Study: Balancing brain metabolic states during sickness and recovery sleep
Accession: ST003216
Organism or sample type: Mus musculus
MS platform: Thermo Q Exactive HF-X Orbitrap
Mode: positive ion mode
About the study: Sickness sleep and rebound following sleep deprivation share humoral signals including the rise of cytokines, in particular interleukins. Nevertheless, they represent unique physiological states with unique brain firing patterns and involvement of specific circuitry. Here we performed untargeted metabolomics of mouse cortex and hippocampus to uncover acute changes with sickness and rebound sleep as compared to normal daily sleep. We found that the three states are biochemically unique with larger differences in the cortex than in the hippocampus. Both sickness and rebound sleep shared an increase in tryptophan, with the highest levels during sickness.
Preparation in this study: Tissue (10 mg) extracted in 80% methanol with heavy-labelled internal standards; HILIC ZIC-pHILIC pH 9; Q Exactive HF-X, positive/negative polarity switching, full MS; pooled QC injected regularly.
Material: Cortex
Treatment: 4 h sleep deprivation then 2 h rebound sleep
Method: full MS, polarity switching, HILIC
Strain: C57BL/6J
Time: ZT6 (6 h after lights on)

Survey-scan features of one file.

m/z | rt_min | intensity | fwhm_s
163.098 | 5.17 | 3.4e5 | 8
191.093 | 5.17 | 3.0e5 | 12
312.152 | 5.19 | 2.7e6 | 14
118.086 | 5.19 | 2.7e6 | 8
103.054 | 5.19 | 2.3e6 | 16
138.049 | 5.19 | 1.8e6 | 18
176.117 | 5.19 | 8.3e5 | 14
118.065 | 5.19 | 7.1e5 | 20
176.132 | 5.19 | 6.7e5 | 15
124.086 | 5.19 | 6.3e5 | 18
175.116 | 5.19 | 6.3e5 | 18
85.076 | 5.19 | 5.5e5 | 5
131.049 | 5.19 | 4.3e5 | 18
414.245 | 5.19 | 3.8e5 | 18
176.119 | 5.19 | 3.8e5 | 17
137.058 | 5.19 | 3.5e5 | 16
176.093 | 5.19 | 2.7e5 | 6
174.107 | 5.21 | 3.0e5 | 12
137.049 | 5.21 | 2.8e5 | 14
140.079 | 5.23 | 6.9e5 | 15
158.090 | 5.23 | 5.4e5 | 15
107.049 | 5.23 | 5.0e5 | 17
171.138 | 5.23 | 3.7e5 | 203
111.081 | 5.25 | 3.6e6 | 16
128.101 | 5.25 | 2.5e6 | 16
152.108 | 5.25 | 7.5e5 | 14
144.081 | 5.25 | 4.5e5 | 19
178.118 | 5.25 | 4.4e5 | 15
126.077 | 5.25 | 4.0e5 | 15
137.048 | 5.25 | 3.7e5 | 15
98.071 | 5.27 | 2.7e6 | 6
189.087 | 5.27 | 1.8e6 | 8
112.087 | 5.27 | 1.3e6 | 6
140.082 | 5.27 | 1.1e6 | 5
84.056 | 5.27 | 9.5e5 | 6
123.067 | 5.27 | 7.7e5 | 8
176.094 | 5.27 | 6.9e5 | 16
165.077 | 5.27 | 5.9e5 | 7
179.093 | 5.27 | 5.7e5 | 9
137.082 | 5.27 | 5.7e5 | 15
136.087 | 5.27 | 5.7e5 | 6
138.066 | 5.27 | 4.5e5 | 6
126.066 | 5.27 | 4.3e5 | 6
149.082 | 5.27 | 4.2e5 | 12
95.060 | 5.27 | 3.9e5 | 9
167.093 | 5.27 | 3.7e5 | 6
166.082 | 5.27 | 3.3e5 | 17
155.093 | 5.27 | 3.3e5 | 12
153.077 | 5.27 | 3.2e5 | 12
274.092 | 5.27 | 3.1e5 | 34
170.092 | 5.27 | 3.1e5 | 8
119.070 | 5.27 | 3.1e5 | 28
198.087 | 5.27 | 2.8e5 | 36
125.071 | 5.29 | 5.1e6 | 15
110.071 | 5.29 | 7.6e5 | 5
85.076 | 5.29 | 7.6e5 | 5
176.109 | 5.29 | 6.6e5 | 16
212.089 | 5.29 | 5.0e5 | 12
163.098 | 5.29 | 3.2e5 | 5
412.203 | 5.29 | 3.0e5 | 17
193.133 | 5.30 | 5.6e5 | 131
212.119 | 5.30 | 3.7e5 | 33
387.201 | 5.30 | 3.5e5 | 17
219.097 | 5.32 | 2.5e6 | 28
176.095 | 5.32 | 3.9e5 | 11
125.071 | 5.34 | 5.3e6 | 14
301.139 | 5.34 | 3.3e5 | 16
76.076 | 5.36 | 3.0e5 | 18
169.084 | 5.36 | 2.8e5 | 15
122.081 | 5.38 | 1.6e6 | 18
144.102 | 5.38 | 8.2e5 | 24
212.090 | 5.38 | 6.8e5 | 16
161.096 | 5.38 | 3.6e5 | 156
439.204 | 5.38 | 3.2e5 | 24
189.087 | 5.40 | 4.2e6 | 8
254.123 | 5.40 | 5.0e5 | 28
98.071 | 5.46 | 4.2e6 | 6
112.087 | 5.46 | 2.2e6 | 6
268.104 | 5.46 | 1.8e6 | 5
140.082 | 5.46 | 1.7e6 | 5
84.056 | 5.46 | 9.8e5 | 7
123.067 | 5.46 | 9.8e5 | 5
179.093 | 5.46 | 9.1e5 | 6
110.071 | 5.46 | 8.5e5 | 6
122.071 | 5.46 | 8.0e5 | 5
73.076 | 5.46 | 7.9e5 | 7
165.077 | 5.46 | 7.9e5 | 5
126.066 | 5.46 | 6.8e5 | 5
152.082 | 5.46 | 5.9e5 | 5
97.076 | 5.46 | 5.7e5 | 6
136.087 | 5.46 | 5.6e5 | 10
149.082 | 5.46 | 5.4e5 | 5
167.093 | 5.46 | 5.1e5 | 5
156.077 | 5.46 | 5.1e5 | 5
154.097 | 5.46 | 5.0e5 | 10
138.066 | 5.46 | 4.9e5 | 7
125.082 | 5.46 | 4.9e5 | 5
128.082 | 5.46 | 4.9e5 | 3
117.066 | 5.46 | 4.8e5 | 6
142.061 | 5.46 | 4.5e5 | 3
